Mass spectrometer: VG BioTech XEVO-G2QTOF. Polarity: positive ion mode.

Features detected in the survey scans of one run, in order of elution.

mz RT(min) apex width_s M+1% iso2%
251.202 7.54 1.5e2 4 - -
195.994 7.54 1.3e2 3 - -
149.932 7.54 1.8e2 3 - -
516.352 7.54 1.4e2 4 - -
471.277 7.55 4.8e2 5 46 -
130.970 7.55 1.8e2 4 - -
141.982 7.55 1.8e2 6 - -
316.284 7.55 5.2e2 4 - -
488.303 7.55 5.1e2 3 31 -
516.329 7.55 3.1e2 2 29 -
112.517 7.55 2.6e2 4 - -
306.618 7.55 2.4e2 3 - -
169.977 7.55 2.4e2 1 - -
433.240 7.55 1.5e2 2 - -
283.168 7.56 1.8e2 1 - -
504.285 7.56 1.7e2 1 - -
153.126 7.56 1.9e2 6 - -
147.929 7.56 1.8e2 9 - -
505.287 7.56 1.4e2 2 - -
90.507 7.57 3.5e2 6 - -
327.128 7.57 3.1e2 2 - -
516.271 7.57 1.8e2 2 - -
516.335 7.57 1.7e2 2 53 -
478.267 7.57 1.5e2 2 - -
267.172 7.58 5.2e2 4 - -
485.253 7.58 2.2e2 4 - -
504.297 7.58 1.9e2 3 - -
306.625 7.58 1.7e2 4 63 -
530.311 7.58 1.6e2 2 - -
525.234 7.58 1.4e2 3 - -
469.254 7.58 3.8e2 2 - -
515.284 7.58 2.2e2 3 - -
499.240 7.58 2.0e2 2 - -
531.295 7.59 1.4e2 2 - -
327.133 7.60 3.6e2 3 - -
469.260 7.60 3.6e2 3 - -
182.981 7.60 1.8e2 3 - -
156.986 7.60 1.7e2 2 - -
154.991 7.60 1.4e2 2 - -
514.318 7.60 1.9e2 3 - -
306.614 7.61 2.0e2 6 - -
307.613 7.61 1.4e2 6 - -
186.957 7.61 2.7e2 5 - -
547.269 7.61 2.3e2 3 - -
499.281 7.61 1.7e2 2 - -
478.254 7.61 1.5e2 2 - -
479.263 7.62 5.7e2 2 21 -
158.002 7.62 3.8e2 12 - -
128.950 7.62 1.6e2 7 - -
453.269 7.62 2.7e2 2 - -
112.520 7.62 2.2e2 6 - -
531.316 7.62 1.7e2 3 - -
185.154 7.63 1.8e2 2 - -
492.313 7.63 1.6e2 5 - -
163.039 7.63 2.3e2 11 - -
437.261 7.63 1.6e2 8 - -
327.255 7.63 1.5e2 2 - -
113.016 7.63 1.5e2 3 - -
197.152 7.63 1.3e2 3 - -
516.325 7.64 4.9e2 4 - -
130.048 7.64 1.8e2 2 - -
532.323 7.65 3.5e2 7 - -
489.298 7.65 2.7e2 1 42 -
158.005 7.65 1.9e2 6 - -
153.131 7.65 1.3e2 4 - -
113.018 7.66 2.1e2 6 - -
510.234 7.66 1.8e2 4 - -
195.996 7.66 1.6e2 4 - -
509.219 7.68 4.1e2 4 - -
516.341 7.68 3.3e2 7 36 -
130.010 7.68 2.7e2 6 - -
131.532 7.68 2.4e2 3 - -
251.198 7.68 2.0e2 6 - -
417.244 7.69 2.8e2 6 - -
454.273 7.69 2.5e2 2 - -
171.144 7.69 1.9e2 3 - -
311.197 7.70 2.9e2 5 - -
509.241 7.70 2.5e2 4 - -
311.207 7.70 1.9e2 4 - -
514.312 7.70 1.4e2 5 - -
141.985 7.70 1.3e2 5 - -
507.213 7.71 1.7e2 3 - -
148.061 7.71 1.6e2 2 - -
454.268 7.71 2.0e2 2 - -
172.170 7.71 6.1e2 2 - -
90.508 7.71 3.5e2 3 - -
184.991 7.72 3.0e2 2 - -
451.262 7.72 2.1e2 3 - -
169.091 7.72 2.0e2 2 - -
94.046 7.72 1.3e2 3 - -
139.990 7.72 3.4e2 2 - -
451.245 7.72 2.8e2 1 - -
449.106 7.72 1.4e2 1 - -
110.019 7.73 2.2e2 6 - -
311.202 7.73 2.8e2 5 - -
169.980 7.73 1.6e2 5 - -
169.086 7.73 3.8e2 6 - -
516.332 7.73 3.2e2 2 - -
182.959 7.73 1.5e2 2 - -
449.234 7.74 3.4e2 1 22 -
188.958 7.74 2.6e2 5 - -
186.978 7.74 1.8e2 2 - -
213.186 7.74 1.8e2 3 - -
197.152 7.75 1.3e2 4 - -
130.050 7.75 1.8e2 4 - -
511.205 7.75 1.7e2 1 - -
113.013 7.76 2.0e2 3 - -
195.992 7.76 1.6e2 3 - -
470.261 7.76 1.4e2 2 - -
102.034 7.76 1.6e2 4 - -
199.167 7.77 1.6e2 2 - -
417.236 7.77 1.6e2 2 - -
471.281 7.77 1.8e2 3 - -
526.239 7.77 1.8e2 2 - -
311.207 7.77 1.4e2 2 - -
504.289 7.77 1.3e2 4 - -
504.302 7.78 1.6e2 2 - -
532.331 7.79 2.5e2 6 - -
265.156 7.79 2.5e2 2 - -
149.929 7.79 2.4e2 6 - -
269.211 7.79 2.3e2 2 - -
251.200 7.79 1.9e2 1 - -
190.959 7.79 1.6e2 4 - -
184.985 7.80 4.6e2 9 - -
223.987 7.80 1.8e2 2 - -
274.601 7.80 1.5e2 6 - -
469.270 7.80 4.1e2 3 - -
163.038 7.80 3.0e2 4 - -
1003.333 7.80 1.4e2 6 - -
507.214 7.80 1.3e2 6 - -
91.502 7.81 1.5e2 1 - -
1003.548 7.81 1.4e2 5 - -
525.224 7.81 3.9e2 5 - -
112.519 7.81 1.9e2 6 - -
434.235 7.82 1.8e2 3 - -
295.226 7.85 2.8e2 3 - -
223.991 7.85 2.0e2 4 - -
158.003 7.85 3.3e2 3 - -
199.169 7.85 2.2e2 1 - -
281.247 7.86 2.1e2 5 - -
171.148 7.86 1.8e2 3 - -
110.021 7.86 2.0e2 6 - -
131.531 7.86 1.4e2 2 - -
110.018 7.87 3.0e2 2 - -
163.147 7.87 1.5e2 1 - -
1003.809 7.87 1.4e2 1 - -
318.302 7.87 5.2e2 4 - -
469.271 7.87 1.4e2 3 - -
139.987 7.87 3.6e2 11 - -
169.085 7.87 3.0e2 5 - -
195.996 7.87 1.4e2 7 - -
213.185 7.88 1.6e2 2 - -
427.325 7.88 1.5e2 3 - -
197.153 7.88 1.6e2 1 - -
142.122 7.88 1.3e2 1 - -
514.315 7.89 1.4e2 2 - -
91.503 7.89 1.4e2 6 - -
113.016 7.89 2.9e2 3 - -
186.980 7.89 2.0e2 3 - -
181.158 7.89 1.3e2 6 - -
111.522 7.89 4.4e2 2 - -
131.535 7.89 1.9e2 7 - -
452.246 7.89 1.3e2 1 - -
415.235 7.90 1.5e2 2 - -
283.604 7.90 2.1e2 2 - -
251.202 7.90 1.9e2 3 - -
532.320 7.91 1.9e2 8 - -
469.262 7.91 2.1e2 9 - -
195.992 7.91 1.7e2 2 - -
611.161 7.91 1.4e2 2 - -
188.960 7.91 1.8e2 7 - -
169.978 7.92 2.0e2 3 - -
525.211 7.92 1.7e2 1 - -
147.933 7.92 1.4e2 5 - -
139.988 7.92 3.7e2 7 - -
525.222 7.92 2.9e2 3 - -
130.967 7.92 1.3e2 1 - -
487.269 7.93 3.5e2 1 - -
327.201 7.93 2.1e2 6 - -
269.212 7.93 1.7e2 3 - -
158.966 7.93 1.6e2 1 - -
213.185 7.93 1.6e2 6 - -
156.990 7.93 2.4e2 13 - -
327.195 7.93 2.4e2 4 - -
502.324 7.93 2.0e2 3 - -
110.021 7.94 2.1e2 3 - -
297.116 7.94 1.5e2 7 - -
515.324 7.94 1.4e2 5 - -
489.300 7.95 3.9e2 8 - -
155.086 7.95 2.2e2 5 - -
555.342 7.95 2.2e2 7 - -
510.239 7.95 2.1e2 8 - -
986.604 7.97 5.9e2 6 61 28
296.627 7.97 5.8e2 6 - -
417.243 7.97 5.7e2 6 - -
963.521 7.97 4.4e2 6 - -
435.263 7.97 3.9e2 5 - -
275.624 7.97 3.7e2 7 - -
123.083 7.97 3.6e2 5 - -
274.609 7.97 3.2e2 6 - -
123.076 7.97 3.0e2 6 - -
499.735 7.97 2.7e2 5 - -
964.538 7.97 1.5e2 6 - -
618.328 7.97 1.4e2 7 - -
258.628 7.97 1.3e2 6 - -
958.567 8.01 5.1e2 6 - -
276.608 8.01 2.4e2 7 - -
266.623 8.01 2.4e2 7 - -
981.533 8.01 2.3e2 6 - -
541.336 8.02 1.4e2 7 - -
199.167 8.02 1.4e2 9 - -
472.302 8.04 3.5e2 2 - -
110.020 8.04 2.1e2 6 - -
213.181 8.04 1.3e2 3 - -
455.278 8.05 3.2e2 7 - -
158.000 8.05 2.5e2 2 - -
500.338 8.05 1.5e2 2 - -
438.272 8.05 1.7e2 3 - -
295.221 8.05 1.4e2 4 - -
128.951 8.05 1.3e2 9 - -
454.271 8.05 3.0e2 2 - -
188.959 8.05 1.8e2 2 - -
493.232 8.06 1.8e2 1 - -
131.533 8.06 1.8e2 2 - -
514.322 8.06 1.6e2 3 - -
123.080 8.06 1.4e2 3 - -
139.989 8.06 4.2e2 2 - -
90.502 8.06 1.7e2 2 - -
453.269 8.07 4.6e2 2 - -
111.522 8.07 4.0e2 2 - -
453.249 8.07 1.8e2 2 - -
186.954 8.07 1.4e2 2 - -
130.008 8.07 1.9e2 2 - -
223.988 8.08 2.5e2 6 - -
115.964 8.08 1.4e2 2 - -
140.995 8.09 1.8e2 6 - -
195.995 8.09 1.8e2 2 - -
149.929 8.09 1.7e2 2 - -
91.506 8.09 1.5e2 4 - -
102.035 8.09 1.3e2 2 - -
184.985 8.09 5.8e2 14 - -
281.245 8.09 4.1e2 3 - -
188.956 8.09 2.0e2 4 - -
169.976 8.09 1.9e2 6 - -
113.016 8.09 4.2e2 2 - -
488.301 8.09 1.8e2 2 - -
148.060 8.09 1.7e2 5 - -
130.965 8.09 1.4e2 3 - -
186.955 8.09 1.3e2 5 - -
163.041 8.10 2.1e2 5 - -
186.976 8.10 1.7e2 1 - -
91.501 8.10 1.3e2 4 - -
213.184 8.10 2.2e2 1 - -
158.003 8.11 3.6e2 4 - -
281.246 8.12 3.3e2 4 - -
516.324 8.12 1.8e2 3 - -
90.505 8.12 5.0e2 8 - -
467.243 8.12 3.8e2 4 - -
295.224 8.12 1.9e2 6 - -
450.242 8.13 3.4e2 4 - -
251.198 8.16 1.8e2 8 - -
419.258 8.17 3.0e2 5 20 -
472.303 8.17 2.8e2 5 44 -
500.342 8.17 2.1e2 5 - -
131.532 8.17 1.5e2 4 - -
391.263 8.18 3.4e2 4 35 -
451.237 8.18 3.0e2 4 - -
186.980 8.18 2.2e2 6 - -
469.252 8.18 2.1e2 5 - -
922.529 8.18 1.6e2 4 - -
940.547 8.18 1.3e2 4 - -
417.242 8.19 3.8e2 4 - -
436.269 8.19 3.2e2 5 - -
507.224 8.19 2.8e2 4 - -
515.329 8.19 2.3e2 4 - -
471.304 8.19 2.2e2 4 - -
492.217 8.19 2.2e2 5 - -
141.983 8.19 1.8e2 6 - -
287.120 8.19 1.6e2 4 - -
285.186 8.20 5.4e2 5 - -
471.283 8.20 2.6e2 6 30 -
418.245 8.20 2.0e2 5 - -
922.558 8.20 1.9e2 5 - -
500.296 8.20 1.7e2 3 - -
433.233 8.20 1.6e2 5 - -
233.190 8.20 3.6e2 4 - -
507.213 8.20 3.4e2 6 - -
285.179 8.20 2.2e2 4 - -
265.158 8.21 5.3e2 6 - -
130.049 8.21 1.7e2 3 - -
452.250 8.21 1.4e2 4 - -
525.249 8.22 2.6e2 3 - -
284.176 8.22 2.1e2 4 - -
153.123 8.22 1.6e2 2 - -
113.015 8.23 2.0e2 3 - -
139.987 8.23 4.0e2 3 - -
148.060 8.23 1.9e2 2 - -
186.980 8.24 2.6e2 2 - -
110.024 8.25 1.5e2 3 - -
85.075 8.25 1.3e2 2 - -
269.187 8.25 3.8e2 2 - -
325.231 8.25 2.5e2 2 - -
149.930 8.25 1.6e2 3 - -
515.326 8.25 1.3e2 2 - -
471.273 8.25 1.5e2 3 - -
326.236 8.25 1.4e2 2 - -
130.007 8.26 1.6e2 8 - -
227.199 8.26 1.5e2 1 - -
158.004 8.26 2.7e2 7 - -
295.208 8.26 2.5e2 1 - -
295.229 8.26 1.8e2 3 - -
553.334 8.26 1.3e2 1 - -
267.177 8.27 4.9e2 4 - -
514.309 8.27 4.1e2 2 - -
269.191 8.27 3.5e2 1 - -
169.975 8.27 2.1e2 3 - -
484.241 8.27 1.6e2 4 - -
499.324 8.27 1.4e2 4 - -
279.237 8.27 1.9e2 4 - -
284.916 8.27 1.5e2 2 - -
195.996 8.27 1.4e2 4 - -
437.265 8.27 3.4e2 5 - -
112.518 8.27 3.3e2 1 - -
455.280 8.27 3.2e2 4 - -
484.304 8.27 2.1e2 1 - -
490.310 8.27 2.1e2 4 36 -
518.344 8.28 4.7e2 4 45 -
471.290 8.28 2.3e2 3 - -
91.504 8.28 2.5e2 5 - -
281.241 8.28 2.1e2 4 - -
490.327 8.28 1.5e2 5 - -
511.250 8.29 3.5e2 3 - -
491.323 8.29 1.6e2 3 - -
186.960 8.29 1.6e2 3 - -
158.963 8.31 3.1e2 4 - -
455.285 8.31 3.0e2 2 - -
140.994 8.31 1.8e2 2 - -
171.148 8.31 1.5e2 4 - -
518.362 8.31 1.5e2 3 - -
190.959 8.31 1.4e2 4 - -
169.085 8.31 3.0e2 3 - -
149.131 8.31 1.4e2 3 - -
156.989 8.32 2.2e2 4 - -
112.515 8.32 2.1e2 3 - -
195.992 8.32 1.7e2 5 - -
158.956 8.32 2.3e2 3 - -
227.200 8.32 1.7e2 1 - -
419.259 8.33 2.4e2 1 - -
148.063 8.33 1.8e2 1 - -
163.042 8.33 1.5e2 1 - -
286.190 8.33 1.4e2 9 - -
471.279 8.33 2.0e2 1 - -
188.960 8.33 1.8e2 2 - -
297.239 8.33 1.8e2 5 - -
199.172 8.33 2.4e2 2 - -
113.020 8.33 2.0e2 2 - -
453.258 8.33 1.6e2 2 - -
112.518 8.34 3.6e2 1 - -
184.991 8.34 2.8e2 2 - -
131.534 8.34 1.7e2 4 - -
283.168 8.34 1.7e2 2 - -
149.932 8.34 1.6e2 3 - -
111.116 8.34 2.6e2 4 - -
141.983 8.34 2.0e2 6 - -
147.931 8.34 1.9e2 5 - -
469.264 8.34 1.8e2 1 - -
284.911 8.35 1.5e2 2 - -
498.334 8.35 1.4e2 2 - -
213.185 8.35 1.3e2 5 - -
335.197 8.35 1.6e2 2 - -
101.071 8.35 1.4e2 1 - -
611.165 8.35 1.4e2 2 - -
353.274 8.35 1.8e2 1 - -
199.167 8.36 2.5e2 1 - -
113.016 8.36 3.0e2 3 - -
140.995 8.36 2.0e2 3 - -
455.278 8.36 1.6e2 5 - -
368.150 8.37 1.4e2 1 - -
443.319 8.37 4.4e2 2 - -
367.145 8.37 2.2e2 4 - -
297.245 8.37 2.0e2 2 - -
182.962 8.37 1.4e2 3 - -
443.314 8.37 4.0e2 2 - -
102.035 8.37 1.4e2 2 - -
500.331 8.37 1.3e2 3 - -
353.208 8.37 1.3e2 3 - -
437.272 8.38 1.7e2 1 - -
112.520 8.38 2.4e2 3 - -
279.229 8.38 2.3e2 4 - -
335.256 8.39 1.5e2 4 - -
497.316 8.39 1.5e2 3 - -
148.060 8.39 2.1e2 4 - -
715.323 8.39 2.1e2 1 - -
453.260 8.40 2.7e2 4 - -
130.009 8.40 1.9e2 3 - -
131.532 8.40 2.3e2 1 - -
367.153 8.40 2.3e2 2 - -
169.980 8.41 1.6e2 3 - -
516.341 8.41 1.5e2 1 - -
171.148 8.41 1.4e2 2 - -
